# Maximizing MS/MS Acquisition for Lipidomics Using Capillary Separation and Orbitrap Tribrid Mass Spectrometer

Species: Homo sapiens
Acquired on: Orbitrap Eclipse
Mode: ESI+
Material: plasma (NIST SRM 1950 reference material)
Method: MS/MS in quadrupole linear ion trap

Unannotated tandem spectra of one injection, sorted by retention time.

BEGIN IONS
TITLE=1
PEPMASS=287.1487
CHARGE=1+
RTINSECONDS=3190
54.934 258
56.921 152
62.998 212
68.970 744
81.108 187
95.046 167
99.069 999
109.078 150
111.110 516
113.102 142
121.094 270
124.996 304
147.054 145
160.832 169
215.215 107
227.187 208
231.016 102
269.077 260
END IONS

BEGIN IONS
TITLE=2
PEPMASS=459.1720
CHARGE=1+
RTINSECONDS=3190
73.082 330
149.046 761
150.045 175
158.982 208
167.099 651
168.006 365
221.087 393
222.099 508
224.995 999
226.088 723
239.129 478
239.784 193
240.153 409
282.028 198
295.017 271
296.059 520
299.151 604
300.085 958
END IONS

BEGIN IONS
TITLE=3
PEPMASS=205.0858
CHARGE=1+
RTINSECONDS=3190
87.976 193
94.048 420
95.132 242
97.016 284
115.038 450
119.056 176
121.074 248
122.055 240
122.995 205
123.996 326
124.899 308
132.945 683
134.952 302
144.944 179
150.033 999
159.942 662
178.013 848
188.102 826
END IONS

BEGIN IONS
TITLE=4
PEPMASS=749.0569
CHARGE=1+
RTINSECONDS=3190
88.119 999
88.949 59
102.063 309
103.017 55
370.705 127
385.179 60
452.822 64
510.614 78
522.925 69
537.847 133
538.164 73
539.520 81
566.642 61
584.994 72
608.110 54
617.197 63
645.104 79
689.342 67
END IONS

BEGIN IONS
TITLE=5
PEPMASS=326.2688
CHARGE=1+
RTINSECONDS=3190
56.949 88
58.955 329
70.975 133
88.096 92
88.981 61
95.081 24
117.038 37
121.099 32
123.059 23
125.059 36
165.025 23
175.059 23
183.164 115
224.059 31
242.025 999
266.131 25
284.044 55
307.793 30
END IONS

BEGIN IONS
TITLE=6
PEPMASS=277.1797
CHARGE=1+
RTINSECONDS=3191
58.008 553
82.942 335
83.978 554
90.884 674
151.040 550
151.975 313
159.960 636
165.893 354
170.915 777
176.082 323
183.867 430
193.816 497
204.199 612
218.200 517
221.010 585
221.960 568
235.987 999
259.977 497
END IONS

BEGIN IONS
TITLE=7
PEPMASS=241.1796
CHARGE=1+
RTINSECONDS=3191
54.918 561
56.925 999
68.963 885
72.962 319
83.010 695
85.111 281
90.935 536
95.068 342
97.091 590
104.909 734
111.072 500
113.984 303
121.041 364
125.046 266
185.048 614
199.015 367
213.139 380
222.996 926
END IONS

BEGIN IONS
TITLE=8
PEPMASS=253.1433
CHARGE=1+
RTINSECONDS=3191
56.996 737
58.930 119
69.015 306
70.920 289
81.026 235
83.046 150
85.027 260
95.008 242
98.987 859
137.029 231
141.046 633
151.074 157
167.115 130
179.113 353
197.113 999
224.945 122
228.842 315
235.105 140
END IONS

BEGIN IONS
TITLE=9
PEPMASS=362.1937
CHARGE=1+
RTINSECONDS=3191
73.971 156
88.114 999
98.981 374
105.005 262
129.013 362
136.971 166
151.116 143
184.988 273
195.876 139
216.043 214
219.146 186
231.158 129
273.720 196
276.722 154
285.179 272
316.110 207
320.080 197
327.229 183
END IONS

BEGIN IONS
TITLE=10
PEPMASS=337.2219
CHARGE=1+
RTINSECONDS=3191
54.995 251
56.911 553
58.922 450
81.086 228
87.062 999
110.940 203
120.957 168
175.092 172
193.180 349
221.092 503
230.904 170
239.150 184
242.944 151
249.225 483
277.167 612
294.884 149
301.046 231
308.735 184
END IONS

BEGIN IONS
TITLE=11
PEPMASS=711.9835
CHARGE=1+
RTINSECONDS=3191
353.906 142
381.945 151
382.392 141
396.807 120
423.847 999
464.872 198
465.866 191
466.267 118
481.033 200
507.926 485
511.523 156
519.021 126
540.028 232
561.020 234
575.953 408
588.788 339
602.847 213
621.582 144
END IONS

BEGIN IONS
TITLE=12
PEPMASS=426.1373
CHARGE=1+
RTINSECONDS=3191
56.984 90
68.996 13
70.984 155
81.110 27
95.086 12
97.046 33
101.060 11
111.120 17
139.102 315
149.016 28
157.087 25
167.057 25
184.800 30
185.134 288
203.063 999
205.248 12
356.804 131
384.886 43
END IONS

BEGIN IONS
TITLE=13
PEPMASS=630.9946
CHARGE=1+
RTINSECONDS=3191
297.197 119
355.656 999
356.052 438
357.237 244
370.662 228
370.971 232
371.781 123
398.017 152
412.775 179
454.788 325
459.662 199
464.889 146
481.895 152
482.222 325
496.671 188
520.968 122
521.800 130
539.050 159
END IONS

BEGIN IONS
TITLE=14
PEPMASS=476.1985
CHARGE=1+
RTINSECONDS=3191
88.067 928
142.011 619
149.040 381
149.987 414
167.006 457
222.096 504
223.014 458
226.154 399
227.016 451
228.047 338
240.029 555
241.032 714
242.064 455
297.061 320
298.185 999
301.002 518
302.035 522
372.070 608
END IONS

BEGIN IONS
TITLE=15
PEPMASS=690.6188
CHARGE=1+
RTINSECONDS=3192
81.086 51
109.061 61
147.050 222
148.922 65
161.164 120
183.972 254
257.033 58
259.046 116
287.126 92
369.370 999
395.722 57
469.697 76
549.043 80
553.887 85
561.150 62
585.370 45
592.726 65
690.620 170
END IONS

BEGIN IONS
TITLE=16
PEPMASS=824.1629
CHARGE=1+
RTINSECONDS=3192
88.108 254
94.907 89
102.021 397
356.684 128
398.829 117
426.837 198
511.118 500
525.936 257
537.968 87
551.928 98
552.917 999
557.980 199
583.827 86
584.875 240
585.264 192
642.900 87
682.807 135
788.443 139
END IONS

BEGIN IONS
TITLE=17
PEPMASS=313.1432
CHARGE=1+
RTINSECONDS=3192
54.962 508
56.900 417
71.032 394
81.076 427
90.954 834
92.004 515
93.098 196
97.127 248
121.070 582
139.129 999
148.965 668
149.947 190
150.943 295
185.139 232
203.139 826
225.139 405
226.121 494
227.078 295
END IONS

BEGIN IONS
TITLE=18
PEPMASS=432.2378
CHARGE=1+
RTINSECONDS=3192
73.013 85
73.874 45
87.954 175
98.899 145
119.020 999
133.167 116
134.906 133
156.991 41
209.051 49
263.263 45
281.195 46
344.164 74
344.887 41
361.277 125
361.967 299
362.444 57
389.940 73
404.097 67
END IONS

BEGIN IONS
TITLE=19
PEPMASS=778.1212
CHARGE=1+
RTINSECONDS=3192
400.687 260
402.897 264
428.846 840
470.885 430
485.773 303
510.989 243
512.941 999
515.627 211
516.899 587
521.934 308
529.004 540
543.876 237
544.808 670
580.898 383
607.927 513
608.414 330
717.804 438
718.189 659
END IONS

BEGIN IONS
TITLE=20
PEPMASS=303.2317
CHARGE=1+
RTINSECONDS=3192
66.979 89
83.065 148
95.039 142
99.041 412
99.978 135
102.043 509
105.046 83
121.039 167
135.059 98
137.183 86
148.931 97
163.065 139
201.049 148
205.191 106
257.088 143
261.222 81
285.133 170
303.232 999
END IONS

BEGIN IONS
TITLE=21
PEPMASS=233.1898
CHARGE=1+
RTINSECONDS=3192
56.931 999
58.959 392
69.012 264
90.990 278
95.049 503
105.042 340
109.092 361
124.961 229
145.036 368
149.078 309
159.085 572
163.127 368
173.009 562
177.064 506
186.958 307
191.148 280
205.086 422
215.068 272
END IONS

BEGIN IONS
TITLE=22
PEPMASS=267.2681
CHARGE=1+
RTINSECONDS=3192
54.949 120
57.000 999
69.026 319
81.011 156
95.004 336
97.026 167
98.958 211
105.034 129
108.972 240
119.006 130
121.109 129
123.091 306
133.047 299
137.112 125
149.089 180
165.028 186
175.120 131
207.153 177
END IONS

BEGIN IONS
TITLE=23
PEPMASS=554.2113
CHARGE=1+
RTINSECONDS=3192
223.068 165
226.979 84
239.080 83
239.900 75
240.961 128
298.984 118
301.018 75
354.950 211
356.938 79
357.711 334
371.048 80
384.713 254
385.725 999
426.785 108
427.179 92
427.901 521
469.929 447
511.959 207
END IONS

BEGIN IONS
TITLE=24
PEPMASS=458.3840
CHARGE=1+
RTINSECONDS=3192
57.049 184
74.016 359
127.070 999
138.927 202
141.964 172
145.120 153
165.176 183
180.971 554
185.063 148
199.968 136
203.002 225
284.342 206
308.317 544
314.954 300
356.747 625
358.829 188
360.186 280
456.826 216
END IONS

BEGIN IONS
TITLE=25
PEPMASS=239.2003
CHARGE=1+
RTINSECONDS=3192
57.002 301
59.021 87
69.005 87
72.974 477
81.112 86
83.111 90
89.037 243
91.087 575
95.079 112
97.047 83
102.142 757
105.009 247
109.079 95
133.156 119
146.903 73
148.981 129
183.084 74
221.092 999
END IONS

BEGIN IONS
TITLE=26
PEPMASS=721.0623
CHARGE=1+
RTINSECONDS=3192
88.070 999
89.012 204
386.667 229
426.998 127
431.053 117
468.673 215
471.899 140
486.750 114
502.045 110
508.542 134
511.929 118
541.539 117
548.280 121
554.903 113
568.810 259
582.090 125
610.894 109
703.733 126
END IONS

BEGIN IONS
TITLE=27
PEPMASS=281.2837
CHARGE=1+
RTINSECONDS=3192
56.946 453
69.082 218
72.988 549
82.949 210
85.085 165
91.044 562
95.059 240
109.121 177
119.046 139
123.002 167
135.042 145
147.155 213
149.041 221
149.911 385
150.942 408
208.982 190
265.068 462
266.996 999
END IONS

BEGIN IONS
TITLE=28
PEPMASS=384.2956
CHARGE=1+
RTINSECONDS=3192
56.966 338
58.969 999
70.923 203
88.113 395
94.900 228
97.118 226
102.104 762
117.042 369
122.984 298
163.166 204
170.043 146
191.188 191
196.814 206
198.025 274
213.173 153
328.019 388
357.082 673
367.248 251
END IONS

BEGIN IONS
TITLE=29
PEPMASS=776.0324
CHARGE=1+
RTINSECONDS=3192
384.746 315
385.154 106
426.793 575
441.827 310
468.840 596
483.869 308
510.910 999
514.891 585
526.942 179
537.991 97
542.945 669
552.936 209
564.813 187
578.843 358
579.235 158
591.945 259
606.016 429
715.945 552
END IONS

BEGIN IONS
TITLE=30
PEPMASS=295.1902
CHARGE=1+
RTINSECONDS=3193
57.046 52
73.009 206
91.060 242
221.057 13
225.016 999
227.031 174
229.009 24
249.165 16
277.185 13
END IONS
